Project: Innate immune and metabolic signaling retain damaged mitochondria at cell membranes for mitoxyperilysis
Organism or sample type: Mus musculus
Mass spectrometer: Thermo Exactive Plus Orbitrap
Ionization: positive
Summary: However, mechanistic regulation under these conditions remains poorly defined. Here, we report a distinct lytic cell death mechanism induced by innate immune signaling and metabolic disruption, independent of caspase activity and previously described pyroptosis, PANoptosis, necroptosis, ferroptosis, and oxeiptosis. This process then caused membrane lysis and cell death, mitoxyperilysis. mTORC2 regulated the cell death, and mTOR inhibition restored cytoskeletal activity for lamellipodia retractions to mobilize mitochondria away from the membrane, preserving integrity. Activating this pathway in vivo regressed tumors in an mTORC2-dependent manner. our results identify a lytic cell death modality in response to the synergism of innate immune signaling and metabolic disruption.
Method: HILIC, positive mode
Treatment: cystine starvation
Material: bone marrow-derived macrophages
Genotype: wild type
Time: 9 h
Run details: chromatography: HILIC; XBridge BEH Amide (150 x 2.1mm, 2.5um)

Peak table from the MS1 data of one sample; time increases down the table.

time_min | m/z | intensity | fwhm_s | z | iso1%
12.28 | 73.0275 | 4.5e5 | 16 | - | -
12.28 | 280.0889 | 4.4e5 | 9 | - | -
12.28 | 85.0281 | 4.3e5 | 21 | - | -
12.28 | 497.0586 | 3.9e5 | 30 | - | -
12.28 | 236.0772 | 3.7e5 | 16 | - | -
12.28 | 348.1750 | 3.5e5 | 23 | - | -
12.28 | 236.2115 | 3.4e5 | 137 | - | -
12.28 | 67.1501 | 3.1e5 | 21 | - | -
12.28 | 379.1460 | 3.0e5 | 12 | - | -
12.28 | 97.0281 | 2.9e5 | 21 | - | -
12.28 | 69.0328 | 2.9e5 | 21 | - | -
12.28 | 255.1740 | 2.8e5 | 19 | - | -
12.32 | 101.0960 | 2.9e6 | 396 | - | -
12.32 | 268.2180 | 2.4e6 | 23 | - | -
12.32 | 227.1245 | 2.3e6 | 19 | - | -
12.32 | 136.0480 | 1.6e6 | 19 | - | -
12.32 | 265.1035 | 1.5e6 | 23 | - | -
12.32 | 172.1189 | 1.5e6 | 21 | - | -
12.32 | 202.1799 | 1.2e6 | 9 | - | -
12.32 | 381.1615 | 1.2e6 | 16 | - | -
12.32 | 71.0126 | 1.1e6 | 21 | - | -
12.32 | 267.0914 | 1.1e6 | 23 | - | -
12.32 | 178.0716 | 1.0e6 | 23 | - | -
12.32 | 195.1853 | 9.4e5 | 453 | - | -
12.32 | 171.1318 | 5.8e5 | 30 | - | -
12.32 | 115.0630 | 5.7e5 | 21 | - | -
12.32 | 530.2016 | 5.0e5 | 7 | - | -
12.32 | 91.6219 | 4.7e5 | 21 | - | -
12.32 | 229.1581 | 4.2e5 | 326 | - | -
12.32 | 245.1892 | 4.0e5 | 201 | - | -
12.32 | 268.1908 | 4.0e5 | 19 | - | -
12.32 | 267.9796 | 3.8e5 | 23 | - | -
12.32 | 71.0120 | 3.7e5 | 21 | - | -
12.32 | 182.1731 | 3.7e5 | 54 | - | -
12.32 | 267.6406 | 3.2e5 | 21 | - | -
12.32 | 268.0137 | 3.0e5 | 16 | - | -
12.32 | 137.1071 | 2.7e5 | 26 | - | -
12.32 | 146.1650 | 2.6e5 | 12 | - | -
12.32 | 80.0493 | 2.5e5 | 26 | - | -
12.32 | 225.2319 | 2.4e5 | 63 | - | -
